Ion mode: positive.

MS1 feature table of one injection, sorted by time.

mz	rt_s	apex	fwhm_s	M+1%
111.018	137	1.5e1	7	-
114.973	138	1.7e1	7	-
111.023	138	1.2e1	10	-
538.123	139	6.3e1	4	-
115.964	139	1.3e1	3	-
307.074	139	1.0e1	3	-
157.998	140	9.7e0	7	-
186.957	140	2.6e1	14	-
112.960	141	1.5e1	10	-
476.110	141	8.1e0	3	-
128.951	143	4.6e1	15	-
141.957	143	5.1e1	16	-
179.043	145	1.2e1	5	-
130.966	146	4.5e1	27	-
187.059	146	1.2e1	4	-
120.080	146	9.1e0	4	-
115.969	147	8.8e0	3	-
113.966	148	4.7e1	10	-
186.957	149	3.0e1	6	-
159.965	149	1.4e1	4	-
452.166	150	1.7e1	3	-
111.986	150	8.1e0	5	-
114.975	150	1.0e1	3	-
117.937	151	1.3e1	6	-
191.969	151	1.1e1	3	-
189.954	151	3.9e1	2	-
322.073	151	8.1e0	3	-
149.060	153	3.7e1	3	-
745.367	154	1.4e1	3	-
112.955	155	1.1e1	9	-
311.121	156	2.7e1	2	-
338.102	156	2.9e1	2	-
111.017	157	1.9e1	6	-
111.021	157	1.8e1	6	-
114.969	158	1.0e1	4	-
155.034	159	2.1e1	3	-
141.956	159	3.3e1	4	-
308.087	159	2.6e1	4	-
203.136	160	2.4e1	3	-
171.064	160	1.1e1	4	-
110.014	161	1.1e1	8	-
113.962	161	5.0e1	21	-
149.952	161	8.1e0	6	-
114.966	162	1.7e1	9	-
404.143	163	4.4e1	3	-
202.103	163	2.1e1	3	-
141.957	163	4.3e1	18	12
173.129	164	1.3e1	3	-
157.999	164	1.6e1	9	-
143.956	166	1.0e1	5	-
177.052	167	9.1e0	2	-
322.209	168	2.4e1	2	-
112.015	168	9.1e0	4	-
186.956	169	3.0e1	22	-
115.966	169	1.3e1	10	-
112.958	169	1.3e1	6	-
145.934	171	1.5e1	3	-
132.104	171	1.8e1	3	-
115.962	173	9.1e0	4	-
114.078	173	9.1e0	3	-
111.017	174	2.1e1	12	-
114.974	174	1.1e1	10	-
135.102	176	2.6e1	4	-
157.079	176	1.6e1	4	-
186.955	178	2.8e1	7	-
157.075	179	1.0e1	6	-
115.963	181	1.0e1	3	-
114.966	181	1.4e1	4	-
102.015	181	8.5e0	3	-
141.958	183	4.4e1	10	-
502.128	183	2.9e1	3	14
110.017	184	9.1e0	12	-
111.019	184	2.1e1	7	-
229.153	187	4.0e1	7	-
186.954	187	3.0e1	7	-
157.081	188	2.5e1	3	-
145.934	190	1.8e1	5	-
117.936	191	1.3e1	3	-
459.226	192	8.1e0	4	-
111.982	192	1.8e1	4	-
307.170	194	6.5e1	3	-
483.033	194	2.9e1	4	-
406.132	194	2.8e1	4	-
100.508	194	1.1e1	10	-
112.016	194	8.1e0	4	-
182.966	194	1.2e1	4	-
130.966	195	4.7e1	58	4
562.244	196	5.3e1	3	-
159.968	196	9.1e0	6	-
265.140	197	1.9e1	4	-
359.223	198	3.5e1	3	-
419.111	199	1.5e1	5	-
113.963	200	5.5e1	29	-
171.062	200	1.9e1	2	-
441.093	200	1.1e1	4	-
141.956	200	3.0e1	8	-
581.141	202	8.4e0	7	-
916.207	203	1.0e1	3	-
141.960	204	3.4e1	3	12
145.928	204	2.1e1	2	-
561.224	204	8.9e0	4	-
128.951	205	5.5e1	59	-
138.055	205	2.5e1	4	-
115.960	205	1.2e1	5	-
112.017	205	9.3e0	8	-
112.960	207	1.6e1	7	-
303.127	207	1.1e1	5	-
100.503	207	1.0e1	6	-
147.044	208	1.8e1	4	-
693.081	208	1.3e1	2	-
114.970	209	1.9e1	5	-
186.956	210	3.3e1	20	-
158.002	210	2.0e1	5	-
169.975	211	1.4e1	5	-
115.965	212	1.2e1	4	-
117.088	214	1.3e1	3	-
127.072	214	1.2e1	3	-
186.954	215	2.9e1	6	-
436.164	216	3.4e1	7	-
377.176	216	8.1e0	4	-
580.135	216	4.2e1	4	-
603.127	216	3.9e1	3	-
609.091	216	9.1e0	3	-
141.957	217	4.2e1	8	-
110.014	217	9.1e0	3	-
113.964	219	5.8e1	22	-
117.933	219	8.1e0	7	-
177.053	219	6.1e1	4	15
159.960	219	1.5e1	7	-
391.102	219	1.2e1	5	-
468.128	220	2.2e1	3	-
111.979	220	1.5e1	6	-
489.096	220	1.5e1	5	-
128.950	221	4.7e1	16	-
611.164	221	2.1e1	6	-
431.086	221	1.1e1	4	-
130.964	221	3.5e1	3	-
191.139	221	1.7e1	2	-
112.962	221	1.5e1	4	-
111.017	222	3.0e1	37	-
243.045	223	6.3e1	3	-
773.201	223	3.0e1	4	-
401.151	223	2.0e1	2	-
158.001	224	1.8e1	15	-
114.965	225	1.2e1	14	-
112.016	225	1.0e1	3	-
186.954	227	3.4e1	8	-
452.158	227	3.4e1	4	-
110.016	227	1.3e1	2	-
265.154	227	3.9e1	4	-
111.984	228	1.3e1	7	-
584.160	228	4.7e1	5	-
681.059	228	2.3e1	4	-
580.132	229	4.3e1	7	-
613.148	229	3.3e1	6	-
608.102	229	2.2e1	3	-
406.167	230	4.2e1	5	-
112.013	230	1.0e1	4	-
563.139	231	5.8e1	6	-
318.036	231	1.6e1	3	-
112.959	231	1.1e1	3	-
603.126	232	5.3e1	4	-
635.068	232	3.8e1	3	-
634.062	232	3.7e1	5	-
579.124	232	3.4e1	4	-
607.593	232	2.2e1	2	-
629.127	232	8.1e0	4	-
547.149	233	5.9e1	3	-
233.085	234	6.5e1	2	-
625.166	234	4.4e1	3	-
641.103	234	9.1e0	5	-
642.094	234	9.1e0	4	-
215.126	235	8.4e0	4	-
627.151	235	5.2e1	4	-
447.096	235	2.7e1	3	-
669.064	235	2.2e1	4	-
443.120	235	1.3e1	2	-
545.030	236	3.9e1	3	-
662.053	236	2.5e1	5	-
664.571	236	1.6e1	4	-
710.097	236	1.3e1	3	-
169.979	237	9.6e0	9	-
325.125	238	1.7e1	2	-
186.954	238	3.1e1	8	-
111.980	238	1.3e1	4	-
100.506	238	1.0e1	4	-
422.156	239	5.8e1	3	-
175.146	239	3.5e1	3	-
145.925	239	1.4e1	5	-
115.965	239	1.1e1	4	-
291.173	239	4.2e1	4	-
110.017	239	1.4e1	8	-
113.965	240	4.5e1	5	-
112.015	240	1.3e1	7	-
128.951	242	4.9e1	25	-
191.143	242	2.1e1	3	-
371.192	242	1.4e1	3	-
141.957	242	3.3e1	20	-
130.966	243	4.7e1	24	-
128.954	243	3.7e1	4	-
